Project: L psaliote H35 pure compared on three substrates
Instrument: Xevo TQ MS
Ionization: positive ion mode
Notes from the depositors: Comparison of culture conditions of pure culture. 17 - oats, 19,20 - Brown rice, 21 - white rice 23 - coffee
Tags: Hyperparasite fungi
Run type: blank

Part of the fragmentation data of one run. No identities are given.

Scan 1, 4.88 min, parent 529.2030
[120.024:0.136];[159.087:0.169];[225.100:0.191];[286.221:0.163];[331.060:0.144];[340.356:0.163];[362.220:0.448];[370.826:0.161];[393.293:0.213];[403.802:0.158];[483.184:0.665];[489.136:0.155];[490.140:0.155];[529.195:1.000]

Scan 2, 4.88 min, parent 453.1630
[155.074:1.000];[173.077:0.264];[173.087:0.269];[193.058:0.223];[199.095:0.434];[210.104:0.264];[267.863:0.211];[285.102:0.252];[371.999:0.240];[393.174:0.252];[397.246:0.208];[413.251:0.298];[413.278:0.273];[414.273:0.244]

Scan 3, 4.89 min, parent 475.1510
[273.795:0.085];[325.983:0.084];[328.833:0.222];[328.984:0.081];[350.880:0.082];[351.129:0.174];[360.007:0.095];[387.171:0.076];[394.114:0.119];[395.119:0.159];[397.163:0.220];[415.143:0.072];[459.284:0.087];[475.158:1.000]

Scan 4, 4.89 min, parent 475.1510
[215.112:0.206];[277.087:0.209];[278.344:0.170];[283.175:0.182];[296.915:0.292];[330.852:0.249];[345.922:0.242];[351.128:0.376];[360.433:0.158];[377.022:0.191];[394.107:0.274];[407.161:0.173];[423.151:0.191];[475.155:1.000]

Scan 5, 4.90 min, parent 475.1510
[89.059:0.225];[135.046:0.185];[171.048:0.185];[332.838:0.195];[346.948:0.185];[350.825:0.191];[351.130:0.646];[368.894:0.287];[388.827:0.297];[393.222:0.236];[394.115:0.222];[397.170:0.478];[438.189:0.704];[475.155:1.000]

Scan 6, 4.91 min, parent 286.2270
[133.924:0.119];[161.918:0.267];[170.907:0.100];[187.907:0.102];[188.906:1.000];[189.074:0.101];[193.918:0.112];[204.921:0.171];[205.904:0.313];[205.920:0.133];[206.919:0.765];[229.908:0.145];[230.926:0.165];[268.264:0.350]

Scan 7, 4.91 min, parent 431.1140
[89.062:0.238];[174.001:0.154];[222.265:0.227];[230.048:0.161];[274.811:0.192];[303.051:0.164];[305.869:0.199];[312.306:0.147];[325.016:0.367];[327.152:0.157];[332.838:0.185];[332.854:0.147];[350.055:0.213];[393.299:1.000]

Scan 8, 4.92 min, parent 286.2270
[133.924:0.202];[161.916:0.443];[187.904:0.244];[188.906:1.000];[205.914:0.402];[206.018:0.158];[206.921:0.426];[229.910:0.167];[250.983:0.386];[252.965:0.602];[267.032:0.160];[268.264:0.267];[268.987:0.255];[270.976:0.171]

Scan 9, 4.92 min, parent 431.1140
[109.068:0.294];[171.015:0.248];[250.906:0.435];[279.952:0.610];[284.187:0.254];[291.200:0.277];[305.026:0.395];[348.884:0.294];[351.057:0.248];[367.090:0.350];[393.299:1.000];[393.408:0.271];[394.304:0.282];[414.944:0.440]

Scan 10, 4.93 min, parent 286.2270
[142.873:0.111];[161.916:0.106];[185.923:0.183];[188.906:1.000];[205.908:0.419];[206.917:0.793];[247.928:0.109];[250.978:0.463];[252.956:0.626];[253.875:0.114];[253.963:0.099];[268.019:0.129];[268.987:0.308];[270.977:0.147]

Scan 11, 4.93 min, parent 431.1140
[202.102:0.380];[263.015:0.265];[273.070:0.217];[280.993:0.236];[281.963:0.375];[303.777:0.327];[311.164:0.337];[313.026:0.260];[330.177:0.308];[350.878:0.284];[351.814:0.279];[393.288:1.000];[423.185:0.221];[431.119:0.953]

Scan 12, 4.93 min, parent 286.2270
[133.926:0.118];[144.919:0.149];[155.074:0.202];[161.917:0.164];[184.913:0.136];[188.905:1.000];[204.923:0.114];[205.908:0.227];[206.919:0.642];[242.130:0.151];[245.093:0.166];[246.939:0.136];[252.957:0.170];[268.991:0.152]

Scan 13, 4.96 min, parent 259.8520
[109.071:0.168];[109.970:0.097];[133.003:1.000];[134.995:0.313];[136.934:0.124];[136.953:0.267];[155.070:0.107];[160.909:0.151];[160.964:0.118];[178.921:0.126];[200.910:0.128];[201.917:0.130];[204.955:0.475];[222.957:0.384]

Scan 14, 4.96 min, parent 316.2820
[84.959:0.530];[131.092:0.516];[161.915:0.335];[172.868:0.386];[188.907:0.404];[188.930:0.426];[190.905:1.000];[206.919:0.452];[216.933:0.350];[234.866:0.378];[234.906:0.407];[234.918:0.672];[248.954:0.447];[279.092:0.369]

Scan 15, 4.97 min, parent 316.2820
[170.084:0.188];[170.868:0.163];[188.907:0.279];[201.920:0.181];[206.919:1.000];[233.853:0.166];[233.888:0.238];[233.907:0.492];[233.932:0.187];[234.906:0.485];[234.918:0.733];[249.923:0.591];[275.891:0.166];[279.094:0.291]

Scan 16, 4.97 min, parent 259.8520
[60.002:0.123];[130.961:0.131];[133.002:1.000];[134.999:0.116];[156.023:0.116];[160.953:0.101];[160.965:0.313];[177.928:0.133];[180.992:0.140];[204.947:0.161];[219.058:0.167];[219.939:0.112];[222.958:0.198];[245.928:0.173]

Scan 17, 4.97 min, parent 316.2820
[159.020:0.274];[161.914:0.287];[172.874:0.316];[187.921:0.379];[188.909:1.000];[189.910:0.708];[201.914:0.699];[202.939:0.309];[206.909:0.409];[206.921:0.274];[233.866:0.340];[234.911:0.414];[238.040:0.309];[279.094:0.654]

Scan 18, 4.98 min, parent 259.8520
[60.001:0.078];[125.023:0.084];[133.002:1.000];[133.081:0.086];[151.983:0.187];[160.972:0.064];[176.934:0.190];[200.909:0.116];[201.895:0.122];[201.923:0.082];[204.945:0.200];[215.091:0.064];[219.061:0.196];[242.072:0.131]

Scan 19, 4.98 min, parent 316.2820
[144.916:0.271];[161.920:0.299];[172.861:0.282];[186.897:0.204];[188.909:1.000];[189.914:0.328];[189.926:0.233];[201.912:0.323];[206.919:0.450];[234.867:0.282];[234.906:0.412];[234.919:0.546];[236.835:0.447];[288.898:0.457]

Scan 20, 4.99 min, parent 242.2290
[54.049:0.615];[96.944:0.959];[115.990:0.508];[149.887:0.677];[193.192:0.584];[203.035:0.479];[216.181:0.490];[227.143:1.000]

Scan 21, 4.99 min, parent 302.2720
[93.132:0.319];[106.083:0.346];[149.060:0.346];[160.970:0.457];[180.915:0.374];[207.103:0.395];[217.856:0.388];[218.933:0.395];[222.892:0.545];[223.862:1.000];[241.940:0.457];[242.955:0.330];[243.927:0.631];[286.305:0.402]

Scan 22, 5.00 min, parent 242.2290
[105.039:1.000];[114.954:0.673];[114.973:0.428];[116.981:0.959];[130.162:0.510];[147.947:0.611];[158.163:0.673];[159.912:0.469];[160.913:0.633];[180.961:0.653];[181.915:0.449];[185.021:0.734];[186.913:0.490];[201.042:0.612]

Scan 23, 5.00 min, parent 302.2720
[80.049:0.160];[95.084:0.172];[172.862:0.488];[173.863:0.256];[176.012:0.172];[178.905:0.168];[213.065:0.156];[217.857:1.000];[221.073:0.238];[222.859:0.168];[223.866:0.630];[256.273:0.158];[259.073:0.249];[302.270:0.288]

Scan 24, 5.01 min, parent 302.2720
[122.088:0.314];[143.859:0.308];[162.883:0.373];[172.863:0.949];[182.836:0.406];[202.914:0.380];[205.953:0.550];[217.026:0.806];[217.864:0.678];[221.082:0.308];[221.862:0.320];[223.873:1.000];[227.005:0.458];[242.051:0.386]

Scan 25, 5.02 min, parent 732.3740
[111.046:0.129];[155.061:0.188];[266.080:0.143];[289.139:0.251];[309.096:0.413];[409.154:0.158];[453.143:0.131];[453.176:1.000];[454.186:0.124];[525.193:0.232];[525.793:0.131];[574.337:0.133];[632.938:0.226];[674.740:0.139]

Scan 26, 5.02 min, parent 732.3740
[111.046:0.211];[155.073:0.402];[237.073:0.197];[238.180:0.307];[265.073:0.250];[281.105:0.440];[309.098:0.832];[409.154:0.348];[453.173:1.000];[454.185:0.265];[525.203:0.770];[526.209:0.269];[613.119:0.178];[691.760:0.263]

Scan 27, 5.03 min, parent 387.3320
[89.065:0.067];[118.087:1.000];[135.056:0.068];[155.072:0.108];[186.026:0.108];[242.284:0.152];[255.931:0.072];[262.056:0.085];[274.889:0.096];[276.973:0.092];[277.842:0.073];[305.839:0.117];[308.010:0.089];[330.008:0.084]

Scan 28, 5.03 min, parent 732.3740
[149.026:0.161];[155.072:0.184];[193.050:0.269];[265.069:0.375];[265.082:0.354];[281.098:0.210];[309.103:1.000];[409.146:0.175];[453.178:0.659];[454.186:0.201];[505.232:0.127];[525.205:0.172];[603.834:0.118];[630.074:0.189]

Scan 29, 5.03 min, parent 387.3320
[100.075:0.139];[118.086:1.000];[119.087:0.235];[155.070:0.205];[207.101:0.141];[238.876:0.238];[242.283:0.221];[258.856:0.134];[259.963:0.179];[260.838:0.147];[261.835:0.184];[286.826:0.155];[301.919:0.149];[304.906:0.139]

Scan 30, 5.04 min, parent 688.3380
[87.093:0.612];[102.033:0.308];[118.090:0.444];[143.890:0.308];[155.072:0.555];[155.086:0.280];[265.070:1.000];[309.097:0.765];[339.248:0.385];[367.850:0.577];[409.153:0.507];[481.177:0.367];[525.207:0.379];[529.954:0.275]

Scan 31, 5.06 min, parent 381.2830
[215.152:0.228];[226.877:0.357];[254.867:0.867];[311.227:0.443];[311.243:0.316];[324.925:0.291];[328.258:0.572];[329.230:0.252];[329.250:1.000];[330.252:0.257];[341.096:0.395];[346.280:0.620];[347.256:0.601];[363.138:0.299]

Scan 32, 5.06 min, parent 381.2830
[155.993:0.330];[180.871:0.297];[254.869:0.413];[298.951:0.386];[311.244:0.373];[328.263:0.426];[329.249:0.531];[330.248:0.375];[340.241:0.337];[341.095:0.679];[341.197:0.347];[346.270:0.596];[347.261:0.453];[363.143:1.000]

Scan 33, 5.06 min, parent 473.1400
[290.361:0.242];[341.069:0.304];[351.136:0.273];[352.126:0.161];[379.180:0.214];[385.097:0.628];[386.096:0.228];[394.119:0.175];[429.109:0.442];[429.132:0.423];[431.243:0.211];[432.252:0.203];[435.028:0.192];[473.146:1.000]

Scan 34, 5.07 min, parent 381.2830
[226.873:0.510];[254.870:1.000];[262.883:0.404];[299.172:0.433];[301.882:0.276];[311.228:0.293];[328.267:0.404];[329.248:0.380];[340.211:0.265];[340.253:0.866];[346.272:0.592];[347.263:0.576];[363.145:0.466];[381.283:0.418]

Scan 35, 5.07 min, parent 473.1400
[98.983:0.233];[147.115:0.291];[175.046:0.385];[266.831:0.269];[296.931:0.367];[341.051:0.304];[351.126:0.509];[352.718:0.255];[359.923:0.246];[385.102:0.854];[391.206:0.323];[429.112:1.000];[432.243:0.318];[473.141:0.989]

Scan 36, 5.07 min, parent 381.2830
[254.871:0.759];[256.874:0.242];[268.906:0.340];[295.137:0.295];[299.132:0.242];[303.838:0.277];[311.237:0.300];[329.246:1.000];[329.270:0.267];[340.205:0.438];[340.247:0.761];[342.016:0.363];[347.262:0.321];[363.140:0.251]

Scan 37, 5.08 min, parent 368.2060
[170.134:0.177];[177.977:0.263];[214.875:0.204];[226.938:0.247];[244.783:0.412];[244.802:0.498];[246.828:0.200];[266.876:0.173];[270.877:0.298];[286.883:0.212];[309.160:0.173];[327.079:1.000];[328.090:0.278];[329.795:0.345]

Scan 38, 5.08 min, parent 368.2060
[145.108:0.383];[154.965:0.166];[169.036:0.166];[227.877:0.158];[235.953:0.221];[244.793:0.774];[269.139:0.166];[284.150:0.182];[285.161:0.217];[313.088:0.162];[324.152:0.383];[327.082:1.000];[328.085:0.312];[355.259:0.166]

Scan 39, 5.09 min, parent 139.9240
[60.987:0.040];[70.014:0.034];[98.966:0.081];[102.014:1.000];[118.999:0.038];[120.024:0.057];[131.026:0.059];[134.113:0.062]

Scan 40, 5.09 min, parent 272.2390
[137.965:0.361];[160.921:0.317];[188.907:1.000];[190.947:0.833];[193.009:0.507];[212.885:0.895];[225.862:0.628];[231.127:0.267];[232.014:0.379];[234.000:0.997];[234.850:0.439];[234.912:0.292];[246.142:0.329];[266.891:0.304]

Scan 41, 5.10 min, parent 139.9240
[60.987:0.224];[60.992:0.080];[98.963:0.046];[102.014:1.000];[120.023:0.185]

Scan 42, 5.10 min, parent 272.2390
[133.926:0.275];[137.965:0.435];[172.864:0.259];[175.941:0.554];[182.873:0.254];[184.857:0.524];[186.909:0.218];[192.161:0.244];[193.902:0.316];[211.022:0.383];[225.865:1.000];[230.140:0.301];[233.998:0.389];[266.896:0.280]

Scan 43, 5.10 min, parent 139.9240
[60.985:0.141];[78.994:0.048];[98.961:0.055];[98.966:0.117];[102.015:1.000];[120.026:0.091]

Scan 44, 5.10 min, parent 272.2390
[109.970:0.357];[133.098:1.000];[137.964:0.511];[137.974:0.840];[155.862:0.341];[172.937:0.503];[182.880:0.419];[188.906:0.845];[190.945:0.326];[193.935:0.551];[212.882:0.791];[233.999:0.566];[234.904:0.504];[235.000:0.574]

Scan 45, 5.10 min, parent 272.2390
[137.968:1.000];[149.921:0.500];[153.083:0.608];[181.924:0.622];[188.903:0.945];[188.911:0.517];[206.917:0.608];[211.985:0.730];[216.875:0.527];[225.868:0.784];[227.185:0.527];[231.112:0.574];[255.106:0.689];[256.127:0.486]

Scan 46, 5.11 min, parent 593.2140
[246.825:0.180];[265.067:0.183];[309.090:0.327];[309.104:0.310];[473.010:0.180];[510.975:0.228];[521.163:0.628];[525.194:0.369];[526.211:0.169];[530.965:0.159];[547.169:1.000];[547.193:0.432];[548.180:0.231];[549.198:0.404]

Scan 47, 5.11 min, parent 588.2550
[83.052:0.037];[111.045:0.052];[149.015:0.102];[149.026:0.062];[155.068:0.088];[193.049:0.117];[245.103:0.118];[265.070:0.378];[266.077:0.075];[281.098:0.034];[289.129:0.051];[309.098:1.000];[310.097:0.134];[310.121:0.033]

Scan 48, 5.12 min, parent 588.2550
[149.026:0.046];[155.070:0.120];[193.050:0.056];[221.042:0.059];[245.108:0.083];[265.071:0.400];[266.078:0.053];[281.104:0.048];[289.128:0.040];[309.098:1.000];[310.098:0.167];[467.902:0.030];[481.170:0.074]

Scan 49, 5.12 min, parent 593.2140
[168.039:1.000];[309.096:0.225];[311.107:0.126];[311.119:0.160];[321.904:0.102];[439.850:0.080];[473.758:0.116];[509.304:0.084];[520.436:0.094];[521.164:0.196];[525.188:0.179];[546.375:0.082];[547.179:0.934];[548.180:0.235]

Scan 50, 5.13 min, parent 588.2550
[149.023:0.039];[155.070:0.074];[193.046:0.047];[193.056:0.110];[237.077:0.041];[245.101:0.090];[265.071:0.420];[266.078:0.055];[281.101:0.057];[289.129:0.080];[309.098:1.000];[310.101:0.109];[343.145:0.045];[467.529:0.038]

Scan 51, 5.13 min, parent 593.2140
[98.965:0.386];[311.114:0.695];[361.033:0.350];[375.157:0.309];[393.134:0.339];[424.120:0.380];[498.042:0.285];[510.104:0.327];[510.984:0.321];[514.176:0.445];[525.184:0.380];[547.164:0.399];[547.186:1.000];[548.180:0.885]

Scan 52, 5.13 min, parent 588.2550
[111.043:0.093];[155.072:0.170];[193.050:0.124];[221.049:0.048];[245.105:0.135];[265.070:0.478];[266.076:0.056];[309.098:1.000];[310.099:0.180];[371.136:0.051];[418.226:0.059];[427.875:0.059];[481.163:0.053];[487.202:0.062]

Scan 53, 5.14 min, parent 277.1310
[179.108:0.082];[235.170:1.000];[236.173:0.160]

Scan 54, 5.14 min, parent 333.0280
[235.014:0.119];[247.022:0.092];[251.044:0.101];[253.003:0.139];[261.006:0.221];[265.000:0.542];[267.016:0.451];[279.016:0.773];[280.024:0.262];[291.082:1.000];[292.086:0.206];[293.034:0.939];[294.038:0.099];[295.047:0.942]

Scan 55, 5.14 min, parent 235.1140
[57.073:0.030];[123.045:0.037];[149.018:0.553];[150.024:0.039];[165.011:0.099];[167.028:0.039];[179.106:0.727];[180.108:0.042];[193.008:1.000];[193.044:0.030];[194.012:0.199];[195.011:0.031];[195.933:0.088];[211.021:0.049]

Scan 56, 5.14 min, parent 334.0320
[253.009:0.060];[258.994:0.065];[265.000:0.380];[266.006:0.080];[267.015:0.360];[277.001:0.067];[279.016:0.399];[280.021:0.153];[281.014:0.136];[292.078:0.057];[293.029:0.507];[295.045:1.000];[296.048:0.093];[297.042:0.207]

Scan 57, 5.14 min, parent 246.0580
[144.914:0.032];[164.903:0.041];[165.019:0.043];[186.093:0.049];[187.088:0.049];[187.100:0.035];[188.910:0.046];[189.014:0.035];[206.006:0.059];[207.023:1.000];[208.025:0.142];[209.020:0.035];[225.033:0.138];[232.103:0.056]

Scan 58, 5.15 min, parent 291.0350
[136.933:0.566];[149.025:0.473];[161.920:1.000];[190.909:0.560];[193.003:0.620];[193.014:0.842];[204.951:0.510];[208.916:0.653];[231.064:0.522];[233.158:0.641];[249.072:0.885];[250.038:0.666];[251.043:0.538];[273.042:0.725]

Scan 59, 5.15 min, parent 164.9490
[83.929:0.554];[94.946:0.101];[101.936:0.049];[103.950:0.049];[108.959:0.161];[112.935:0.072];[122.961:0.059];[124.957:1.000];[126.972:0.219];[127.058:0.139];[140.952:0.067];[142.968:0.047];[145.061:0.168];[153.044:0.069]

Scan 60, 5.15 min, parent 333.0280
[122.079:0.106];[193.012:0.104];[214.987:0.105];[233.906:0.111];[235.023:0.086];[247.038:0.106];[264.998:0.514];[267.015:0.286];[279.017:0.550];[280.021:0.127];[291.078:1.000];[293.031:0.518];[295.045:0.779];[309.088:0.090]
